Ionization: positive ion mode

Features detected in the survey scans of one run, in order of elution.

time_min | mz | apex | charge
11.52 | 415.237 | 1.0e1 | -
11.53 | 548.297 | 3.2e1 | -
11.53 | 530.251 | 2.1e1 | -
11.53 | 289.631 | 1.6e1 | -
11.53 | 101.069 | 1.1e1 | -
11.53 | 104.106 | 9.1e0 | -
11.53 | 412.215 | 4.8e1 | -
11.53 | 619.253 | 3.0e1 | -
11.53 | 278.627 | 1.7e1 | -
11.53 | 576.269 | 1.4e1 | -
11.55 | 113.964 | 4.1e1 | -
11.57 | 182.973 | 2.1e1 | -
11.57 | 154.989 | 1.7e1 | -
11.58 | 143.959 | 2.0e1 | -
11.58 | 580.279 | 4.8e1 | -
11.58 | 633.201 | 4.4e1 | -
11.58 | 596.306 | 1.9e1 | -
11.59 | 497.313 | 5.0e1 | 1
11.59 | 635.208 | 4.5e1 | -
11.59 | 139.989 | 3.7e1 | -
11.59 | 601.266 | 3.6e1 | -
11.59 | 110.019 | 2.8e1 | -
11.59 | 637.193 | 2.3e1 | -
11.59 | 636.203 | 2.0e1 | -
11.59 | 286.120 | 1.4e1 | -
11.59 | 623.258 | 1.0e1 | -
11.60 | 571.247 | 2.8e1 | -
11.60 | 632.188 | 2.1e1 | -
11.60 | 544.782 | 1.6e1 | -
11.60 | 617.243 | 1.3e1 | -
11.61 | 568.225 | 5.2e1 | -
11.61 | 543.794 | 2.1e1 | -
11.61 | 407.185 | 1.6e1 | -
11.61 | 309.204 | 1.3e1 | -
11.62 | 287.117 | 1.0e1 | -
11.62 | 101.507 | 9.1e0 | -
11.63 | 492.308 | 9.9e0 | -
11.64 | 113.015 | 2.1e1 | -
11.65 | 141.961 | 3.6e1 | -
11.65 | 182.965 | 1.7e1 | -
11.67 | 111.985 | 1.4e1 | -
11.69 | 141.986 | 1.9e1 | -
11.69 | 619.282 | 3.8e1 | -
11.69 | 140.999 | 1.8e1 | -
11.70 | 579.294 | 4.9e1 | 1
11.70 | 619.291 | 4.8e1 | -
11.70 | 338.281 | 2.8e1 | -
11.70 | 520.348 | 1.8e1 | -
11.70 | 102.031 | 9.1e0 | -
11.71 | 156.998 | 1.3e1 | -
11.71 | 100.013 | 1.1e1 | -
11.72 | 101.068 | 1.2e1 | -
11.72 | 139.024 | 9.1e0 | -
11.73 | 112.518 | 2.4e1 | -
11.75 | 128.952 | 2.4e1 | -
11.75 | 111.980 | 1.2e1 | -
11.76 | 156.986 | 1.0e1 | -
11.77 | 113.016 | 1.7e1 | -
11.77 | 504.275 | 9.6e0 | -
11.78 | 184.990 | 3.6e1 | -
11.78 | 154.994 | 1.1e1 | -
11.78 | 209.154 | 1.1e1 | -
11.79 | 115.963 | 2.0e1 | -
11.80 | 140.994 | 2.0e1 | -
11.81 | 454.299 | 2.8e1 | -
11.81 | 141.995 | 1.2e1 | -
11.83 | 140.999 | 1.8e1 | -
11.83 | 111.984 | 1.5e1 | -
11.85 | 143.960 | 3.3e1 | -
11.85 | 113.014 | 1.5e1 | -
11.85 | 313.902 | 9.1e0 | -
11.86 | 130.968 | 2.9e1 | -
11.86 | 243.885 | 1.1e1 | -
11.87 | 117.960 | 1.0e1 | -
11.90 | 140.994 | 2.3e1 | -
11.90 | 128.953 | 2.3e1 | -
11.90 | 472.250 | 1.6e1 | -
11.91 | 471.252 | 4.1e1 | -
11.91 | 336.264 | 2.5e1 | -
11.91 | 253.055 | 1.8e1 | -
11.91 | 523.260 | 2.0e1 | -
11.91 | 563.193 | 1.6e1 | -
11.92 | 507.270 | 4.6e1 | -
11.92 | 154.989 | 2.3e1 | -
11.94 | 158.005 | 1.1e1 | -
11.95 | 143.964 | 2.9e1 | -
11.95 | 145.948 | 1.4e1 | -
11.95 | 101.071 | 1.3e1 | -
11.96 | 313.906 | 1.2e1 | -
11.97 | 113.964 | 4.1e1 | -
11.97 | 186.960 | 3.5e1 | -
11.97 | 223.990 | 1.2e1 | -
11.97 | 489.158 | 1.1e1 | -
11.97 | 141.960 | 4.7e1 | -
11.99 | 241.889 | 1.5e1 | -
11.99 | 112.963 | 1.1e1 | -
12.01 | 533.368 | 1.3e1 | -
12.01 | 528.417 | 1.1e1 | -
12.02 | 184.984 | 3.9e1 | -
12.02 | 141.989 | 2.2e1 | -
12.03 | 677.374 | 2.1e1 | -
12.04 | 313.235 | 3.0e1 | -
12.05 | 366.329 | 2.8e1 | -
12.06 | 424.364 | 1.4e1 | -
12.06 | 410.353 | 1.2e1 | -
12.06 | 142.996 | 1.0e1 | -
12.07 | 113.015 | 2.2e1 | -
12.07 | 433.239 | 1.4e1 | -
12.08 | 138.978 | 1.0e1 | -
12.09 | 111.984 | 1.4e1 | -
12.09 | 156.987 | 1.3e1 | -
12.10 | 186.957 | 2.1e1 | -
12.11 | 111.518 | 2.9e1 | -
12.13 | 223.987 | 1.6e1 | -
12.15 | 184.989 | 3.7e1 | -
12.15 | 262.145 | 2.2e1 | -
12.16 | 161.100 | 1.2e1 | -
12.17 | 154.994 | 1.1e1 | -
12.17 | 596.261 | 1.0e1 | -
12.18 | 518.317 | 2.9e1 | -
12.18 | 619.284 | 2.1e1 | -
12.18 | 522.350 | 1.9e1 | -
12.18 | 297.144 | 1.1e1 | -
12.19 | 158.960 | 4.4e1 | -
12.19 | 141.000 | 2.6e1 | -
12.22 | 113.964 | 3.6e1 | -
12.23 | 165.985 | 1.7e1 | -
12.24 | 142.991 | 1.1e1 | -
12.24 | 165.992 | 1.4e1 | -
12.25 | 139.990 | 4.9e1 | -
12.27 | 182.973 | 2.0e1 | -
12.28 | 158.964 | 4.7e1 | 1
12.28 | 140.994 | 2.4e1 | -
12.28 | 223.991 | 1.5e1 | -
12.31 | 141.959 | 4.0e1 | -
12.31 | 110.019 | 3.2e1 | -
12.32 | 165.986 | 1.6e1 | -
12.33 | 113.965 | 4.2e1 | -
12.33 | 313.907 | 1.0e1 | -
12.35 | 115.966 | 3.3e1 | -
12.35 | 101.009 | 9.1e0 | -
12.36 | 128.954 | 1.9e1 | -
12.40 | 141.986 | 2.1e1 | -
12.42 | 145.957 | 2.0e1 | -
12.42 | 113.017 | 2.0e1 | -
12.43 | 101.070 | 1.8e1 | -
12.43 | 125.969 | 1.6e1 | -
12.44 | 117.962 | 1.5e1 | -
12.44 | 137.964 | 1.1e1 | -
12.44 | 153.960 | 9.6e0 | -
12.45 | 141.961 | 4.1e1 | -
12.45 | 313.905 | 1.1e1 | -
12.46 | 243.887 | 1.7e1 | -
12.46 | 223.989 | 1.2e1 | -
12.47 | 154.993 | 1.8e1 | -
12.47 | 142.987 | 1.3e1 | -
12.49 | 100.014 | 1.7e1 | -
12.49 | 111.983 | 1.0e1 | -
12.50 | 241.884 | 1.6e1 | -
12.52 | 140.999 | 2.7e1 | -
12.52 | 165.990 | 1.8e1 | -
12.52 | 101.073 | 1.5e1 | -
12.55 | 113.014 | 1.9e1 | -
12.56 | 143.961 | 3.9e1 | -
12.56 | 158.965 | 3.7e1 | -
12.57 | 137.971 | 1.1e1 | -
12.57 | 149.025 | 5.1e1 | -
12.57 | 182.971 | 2.9e1 | -
12.57 | 128.956 | 2.0e1 | -
12.59 | 113.966 | 3.2e1 | -
12.59 | 154.969 | 1.6e1 | -
12.60 | 128.951 | 1.6e1 | -
12.60 | 313.902 | 1.2e1 | -
12.62 | 141.985 | 4.3e1 | -
12.62 | 130.967 | 1.3e1 | -
12.64 | 125.966 | 1.1e1 | -
12.66 | 284.920 | 1.0e1 | -
12.67 | 165.987 | 1.5e1 | -
12.69 | 111.520 | 4.5e1 | -
12.71 | 145.955 | 1.9e1 | -
12.71 | 128.954 | 1.8e1 | -
12.71 | 140.960 | 1.1e1 | -
12.72 | 142.990 | 1.4e1 | -
12.72 | 156.991 | 1.2e1 | -
12.73 | 182.990 | 1.2e1 | -
12.73 | 101.011 | 1.0e1 | -
12.73 | 144.988 | 1.0e1 | -
12.75 | 138.975 | 1.1e1 | -
12.76 | 165.986 | 1.7e1 | -
12.77 | 113.968 | 3.4e1 | -
12.77 | 141.959 | 3.3e1 | -
12.77 | 223.990 | 1.7e1 | -
12.77 | 128.955 | 1.6e1 | -
12.80 | 101.071 | 1.6e1 | -
12.81 | 241.885 | 1.9e1 | -
12.82 | 156.991 | 1.7e1 | -
12.84 | 284.909 | 1.4e1 | -
12.84 | 128.952 | 1.2e1 | -
12.85 | 140.997 | 3.3e1 | -
12.86 | 143.964 | 3.2e1 | -
12.86 | 165.990 | 1.8e1 | -
12.87 | 183.970 | 1.0e1 | -
12.88 | 158.966 | 3.4e1 | -
12.89 | 117.962 | 1.3e1 | -
12.90 | 243.884 | 2.6e1 | -
12.90 | 137.968 | 2.1e1 | -
12.92 | 563.211 | 1.4e1 | -
12.92 | 149.028 | 1.1e1 | -
12.93 | 223.991 | 1.7e1 | -
12.93 | 473.270 | 1.7e1 | -
12.94 | 531.267 | 5.2e1 | -
12.94 | 509.294 | 4.8e1 | -
12.94 | 101.073 | 1.3e1 | -
12.95 | 491.281 | 2.6e1 | -
12.95 | 145.954 | 1.2e1 | -
12.98 | 115.967 | 3.1e1 | -
12.99 | 241.887 | 1.7e1 | -
13.00 | 154.971 | 1.9e1 | -
13.01 | 284.910 | 1.8e1 | -
13.01 | 142.991 | 1.7e1 | -
13.03 | 101.069 | 1.1e1 | -
13.03 | 101.507 | 9.1e0 | -
13.04 | 128.952 | 1.6e1 | -
13.05 | 144.982 | 1.0e1 | -
13.07 | 158.963 | 3.2e1 | -
13.08 | 143.965 | 4.2e1 | -
13.08 | 142.988 | 1.9e1 | -
13.08 | 101.074 | 1.4e1 | -
13.08 | 137.964 | 1.3e1 | -
13.09 | 639.170 | 9.1e0 | -
13.12 | 113.965 | 2.9e1 | -
13.13 | 182.964 | 3.2e1 | -
13.13 | 165.990 | 1.6e1 | -
13.13 | 178.994 | 1.0e1 | -
13.13 | 101.507 | 9.1e0 | -
13.15 | 117.965 | 1.2e1 | -
13.16 | 101.069 | 1.4e1 | -
13.17 | 100.013 | 1.8e1 | -
13.17 | 125.968 | 1.4e1 | -
13.18 | 507.335 | 1.1e1 | -
13.18 | 112.973 | 1.0e1 | -
13.22 | 130.967 | 1.2e1 | -
13.23 | 140.995 | 3.2e1 | -
13.23 | 142.993 | 1.8e1 | -
13.26 | 145.957 | 2.2e1 | -
13.28 | 337.276 | 3.1e1 | -
13.28 | 111.979 | 1.8e1 | -
13.29 | 138.980 | 1.2e1 | -
13.29 | 125.965 | 1.1e1 | -
13.30 | 141.978 | 3.9e1 | -
13.30 | 417.240 | 1.6e1 | -
13.33 | 284.916 | 1.4e1 | -
13.33 | 128.952 | 1.2e1 | -
13.34 | 241.884 | 2.5e1 | -
13.34 | 338.267 | 9.1e0 | -
13.35 | 143.962 | 4.6e1 | -
13.35 | 256.912 | 1.4e1 | -
13.37 | 141.985 | 4.4e1 | -
13.38 | 145.960 | 1.9e1 | -
13.39 | 284.911 | 1.7e1 | -
13.42 | 140.994 | 3.6e1 | -
13.42 | 130.969 | 1.0e1 | -
13.43 | 115.966 | 3.5e1 | -
13.43 | 241.888 | 2.1e1 | -
13.45 | 145.953 | 2.4e1 | -
13.45 | 142.990 | 1.5e1 | -
13.46 | 182.969 | 3.8e1 | -
13.47 | 165.986 | 2.0e1 | -
13.47 | 100.013 | 1.8e1 | -
13.48 | 141.960 | 3.2e1 | -
13.48 | 309.207 | 9.1e0 | -
13.49 | 115.964 | 2.7e1 | -
13.49 | 117.965 | 1.0e1 | -
13.50 | 125.967 | 9.1e0 | -
13.51 | 140.999 | 3.4e1 | -
13.51 | 182.965 | 3.1e1 | -
13.52 | 158.965 | 2.7e1 | -
13.53 | 142.991 | 1.6e1 | -
13.53 | 425.227 | 1.2e1 | -
13.54 | 143.961 | 4.7e1 | -
13.54 | 473.265 | 3.3e1 | -
13.54 | 223.989 | 2.3e1 | -
13.54 | 138.970 | 9.3e0 | -
13.56 | 337.278 | 3.8e1 | -
13.56 | 101.506 | 1.5e1 | -
13.56 | 245.878 | 1.3e1 | -
13.56 | 639.129 | 2.5e1 | -
13.56 | 101.072 | 1.5e1 | -
13.57 | 491.279 | 3.7e1 | 1
13.57 | 510.278 | 1.1e1 | -
13.57 | 269.096 | 9.1e0 | -
13.58 | 987.519 | 2.6e1 | -
13.58 | 300.975 | 1.8e1 | -
13.58 | 284.907 | 1.3e1 | -
13.59 | 537.192 | 4.2e1 | -
13.59 | 711.197 | 1.9e1 | -
13.59 | 947.522 | 1.2e1 | -
13.60 | 966.539 | 3.6e1 | 1
13.60 | 112.517 | 3.3e1 | -
13.60 | 578.200 | 3.0e1 | -
13.60 | 304.978 | 3.0e1 | -
13.60 | 511.239 | 2.1e1 | -
13.60 | 543.201 | 1.9e1 | -
13.61 | 639.116 | 3.1e1 | -
13.61 | 271.093 | 2.9e1 | -
13.61 | 243.884 | 2.8e1 | -
13.61 | 1022.463 | 2.0e1 | 1
13.61 | 567.144 | 1.1e1 | -
13.62 | 241.881 | 1.5e1 | -
13.62 | 138.981 | 1.0e1 | -
13.64 | 543.193 | 1.3e1 | -
13.66 | 142.989 | 2.0e1 | -
13.67 | 241.889 | 1.8e1 | -
13.67 | 165.989 | 1.5e1 | -
13.68 | 156.986 | 1.6e1 | -
13.71 | 313.264 | 1.2e1 | -
13.72 | 639.153 | 1.5e1 | -
13.72 | 101.508 | 1.4e1 | -
13.72 | 149.025 | 1.0e1 | -
13.72 | 182.968 | 3.0e1 | -
13.72 | 284.909 | 2.3e1 | -
13.72 | 245.877 | 2.2e1 | -
13.72 | 158.963 | 2.0e1 | -
13.72 | 101.071 | 1.7e1 | -
13.73 | 115.965 | 3.4e1 | -
13.73 | 145.958 | 2.8e1 | -
13.73 | 336.328 | 1.9e1 | -
13.73 | 137.971 | 1.9e1 | -
13.73 | 117.963 | 1.4e1 | -
13.75 | 140.955 | 1.3e1 | -
13.76 | 186.980 | 3.1e1 | -
13.76 | 241.885 | 2.0e1 | -
13.76 | 312.257 | 1.1e1 | -
13.78 | 182.964 | 3.7e1 | 1
13.78 | 524.378 | 1.6e1 | -
13.79 | 143.962 | 5.1e1 | -
13.79 | 142.991 | 2.0e1 | -
13.81 | 243.887 | 4.1e1 | -
13.82 | 182.967 | 4.1e1 | -
13.82 | 337.281 | 1.0e1 | -
13.83 | 142.988 | 2.1e1 | -
13.83 | 417.243 | 1.3e1 | -
13.85 | 284.913 | 2.2e1 | -
13.85 | 707.483 | 1.2e1 | -
13.85 | 117.960 | 1.2e1 | -
13.86 | 113.966 | 2.1e1 | -
13.87 | 140.995 | 4.1e1 | -
13.88 | 182.963 | 2.8e1 | -
13.88 | 144.987 | 1.6e1 | -
13.88 | 178.992 | 1.0e1 | -
13.89 | 145.956 | 2.5e1 | -
13.89 | 137.967 | 1.3e1 | -
13.89 | 223.993 | 2.9e1 | -
13.89 | 256.919 | 1.1e1 | -
13.90 | 113.015 | 3.6e1 | -
13.90 | 313.907 | 1.3e1 | -
13.91 | 154.963 | 1.1e1 | -
13.92 | 125.970 | 1.2e1 | -
13.93 | 137.971 | 1.0e1 | -
13.94 | 141.983 | 4.3e1 | -
13.96 | 243.888 | 4.3e1 | -
13.96 | 620.622 | 9.1e0 | -
13.98 | 313.911 | 1.4e1 | -
13.98 | 291.881 | 1.1e1 | -
13.99 | 158.964 | 2.0e1 | -
13.99 | 144.987 | 1.6e1 | -
13.99 | 256.917 | 1.3e1 | -
13.99 | 137.964 | 1.1e1 | -
14.00 | 182.966 | 3.2e1 | -
14.01 | 186.981 | 4.3e1 | -
14.02 | 140.995 | 4.3e1 | -
14.02 | 115.966 | 3.3e1 | -
14.03 | 141.987 | 3.4e1 | -
14.03 | 590.576 | 1.0e1 | -
14.06 | 165.990 | 2.1e1 | -
14.06 | 443.347 | 1.3e1 | -
14.07 | 241.889 | 2.1e1 | -
14.08 | 223.990 | 2.7e1 | -
14.08 | 145.956 | 2.1e1 | -
14.08 | 128.956 | 1.2e1 | -
14.08 | 101.009 | 1.1e1 | -
14.10 | 284.912 | 2.7e1 | -
14.10 | 110.019 | 2.3e1 | -
14.10 | 243.890 | 4.8e1 | -
14.10 | 355.285 | 1.1e1 | -
14.12 | 245.885 | 1.5e1 | -
14.18 | 142.989 | 2.4e1 | -
14.19 | 182.964 | 3.8e1 | -
14.19 | 590.581 | 1.0e1 | -
14.21 | 158.963 | 1.8e1 | -
14.21 | 313.905 | 1.3e1 | -
14.21 | 634.622 | 1.0e1 | -
14.21 | 608.613 | 1.0e1 | -
14.21 | 188.986 | 9.3e0 | -
14.21 | 125.975 | 9.1e0 | -
14.22 | 244.886 | 1.4e1 | -
14.23 | 186.983 | 3.9e1 | -
14.25 | 256.916 | 1.3e1 | -
14.26 | 578.566 | 1.0e1 | -
14.27 | 145.955 | 3.2e1 | -
